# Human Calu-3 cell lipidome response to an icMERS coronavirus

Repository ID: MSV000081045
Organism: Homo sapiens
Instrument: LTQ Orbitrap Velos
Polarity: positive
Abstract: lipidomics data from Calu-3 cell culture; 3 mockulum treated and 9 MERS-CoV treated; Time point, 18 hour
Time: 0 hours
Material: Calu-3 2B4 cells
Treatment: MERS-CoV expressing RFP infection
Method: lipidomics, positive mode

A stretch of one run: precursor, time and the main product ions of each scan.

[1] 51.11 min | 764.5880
     Mass    Height
  183.989         5
  577.577         4
  578.604         6
  579.561        30
  623.584        22
  666.524         7
  706.566       100

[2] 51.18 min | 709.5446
     Mass    Height
  184.073       100
  185.077        34
  186.078        25

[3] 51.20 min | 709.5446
     Mass    Height
  184.006       100
  185.015        37
  186.015        23

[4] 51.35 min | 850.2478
     Mass    Height
  355.060        10
  371.124         3
  445.199         3
  651.617       100
  748.588         3
  815.249        14

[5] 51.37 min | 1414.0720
     Mass    Height
  706.611        83
  707.578       100
  708.569        26
  720.610        12
  721.620        16
  722.588         4
  889.607         4
  890.646         6
 1353.987         3

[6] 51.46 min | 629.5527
     Mass    Height
  130.980         5
  145.002        10
  149.034         5
  159.038         7
  161.037         7
  163.052        17
  173.053         7
  175.052        12
  177.146         6
  187.079         8
  189.099         9
  201.104         9
  203.090        11
  215.120         8
  229.132         5
  249.180         5
  267.191        20
  271.204        20
  289.214        30
  327.281        11
  339.290        15
  341.312        35
  342.318        28
  343.299         7
  345.290       100
  555.561        14
  573.601         6
  611.603         8

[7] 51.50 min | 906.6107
     Mass    Height
  287.029        77
  341.003        23
  355.129        35
  368.202        16
  413.466        18
  429.316        39
  503.356        27
  622.352        34
  629.660        56
  702.603        22
  706.843        32
  707.619        19
  728.599        29
  769.781        16
  805.756        17
  820.595        22
  821.615        55
  824.876        22
  830.881        18
  833.703        19
  846.787        55
  847.807        32
  848.802        52
  870.812        16
  879.628        37
  880.736        16
  888.828        84
  889.709       100

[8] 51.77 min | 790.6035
     Mass    Height
  183.992        17
  603.665         4
  604.697         6
  605.640        56
  649.614        31
  692.582         5
  731.775         6
  732.663       100
  772.715         4

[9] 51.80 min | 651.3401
     Mass    Height
  277.271        13
  295.295        89
  322.039        51
  341.339         6
  632.914         7
  634.272       100

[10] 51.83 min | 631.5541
     Mass    Height
  159.057         9
  161.131         9
  163.075        17
  164.107        13
  173.088         8
  175.064         9
  187.073         9
  189.185        11
  203.165        12
  204.137         9
  267.224        20
  268.222        14
  271.251        12
  272.292        19
  289.228        21
  290.251        22
  327.307         9
  341.333        18
  342.304        26
  343.418        14
  345.302        66
  346.318       100
  347.273        25
  556.601        18
  557.698        15
  574.740         9
  613.632        44
  614.509         9

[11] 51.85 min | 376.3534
     Mass    Height
  138.160         3
  144.105         4
  178.218         3
  192.138         3
  207.056         4
  214.195         3
  222.262         3
  224.249         4
  229.201         3
  235.290         4
  246.283         4
  254.236         4
  256.263         8
  257.234         8
  278.320         8
  299.890         3
  305.378         5
  316.187        17
  317.206         5
  318.202         4
  321.255         4
  334.264         7
  341.385         6
  344.182         5
  348.371         6
  358.334       100
  359.332        67
  360.095         7

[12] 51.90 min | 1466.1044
     Mass    Height
  732.736        60
  733.692       100
  734.634        55
  746.679         8
  747.671        15
  748.657         8
  916.708         6
  917.704         5
 1407.118         6
